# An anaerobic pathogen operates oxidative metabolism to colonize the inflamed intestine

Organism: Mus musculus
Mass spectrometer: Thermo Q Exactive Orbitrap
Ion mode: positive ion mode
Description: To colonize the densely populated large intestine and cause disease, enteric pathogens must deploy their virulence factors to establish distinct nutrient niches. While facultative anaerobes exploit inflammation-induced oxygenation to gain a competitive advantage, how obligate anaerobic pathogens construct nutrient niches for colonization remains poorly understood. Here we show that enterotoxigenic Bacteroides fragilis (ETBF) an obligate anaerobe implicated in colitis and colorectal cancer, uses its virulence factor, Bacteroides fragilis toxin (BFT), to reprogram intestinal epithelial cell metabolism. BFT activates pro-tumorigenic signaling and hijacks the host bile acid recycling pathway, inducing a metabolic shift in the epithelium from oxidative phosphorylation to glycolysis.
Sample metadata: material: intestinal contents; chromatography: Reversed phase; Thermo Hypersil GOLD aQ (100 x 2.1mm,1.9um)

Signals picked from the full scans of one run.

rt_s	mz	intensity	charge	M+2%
391	451.2531	7.9e5	2	-
391	318.2024	1.5e6	-	-
391	288.1918	1.1e6	1	-
392	332.2179	1.1e6	1	-
392	434.2561	9.4e5	2	-
392	346.1973	8.2e5	1	-
392	253.6580	4.8e6	2	-
392	506.3088	2.7e6	1	4
392	319.2015	1.2e6	1	-
393	360.2129	2.1e6	1	-
393	363.7290	1.0e6	2	-
395	499.3280	2.2e6	1	4
395	308.6869	1.1e6	2	-
395	83.0609	7.7e5	-	-
396	229.0973	5.5e6	1	1
396	118.0862	1.8e6	-	-
396	266.1751	1.3e6	1	-
397	118.0862	1.8e6	-	-
397	245.1861	7.6e6	1	1
398	515.3192	3.8e6	1	4
398	537.3012	9.0e5	-	-
399	565.1555	1.8e6	1	5
399	378.7073	1.7e6	2	-
399	346.1762	1.3e6	1	-
400	288.1918	1.1e6	1	-
400	118.0862	1.7e6	-	-
401	302.2075	2.4e6	1	-
401	271.1729	9.3e5	2	-
402	541.3387	2.2e6	1	6
402	248.1143	1.8e6	1	5
403	249.1038	1.6e6	-	-
403	283.1077	3.0e6	1	-
403	288.1812	8.0e5	-	-
403	493.2088	8.2e6	1	9
403	515.1908	7.1e6	1	10
403	365.1741	6.6e6	1	5
403	387.1559	3.1e6	1	6
403	229.0975	2.5e6	1	5
403	269.0898	2.3e6	1	5
403	235.1111	2.0e6	1	6
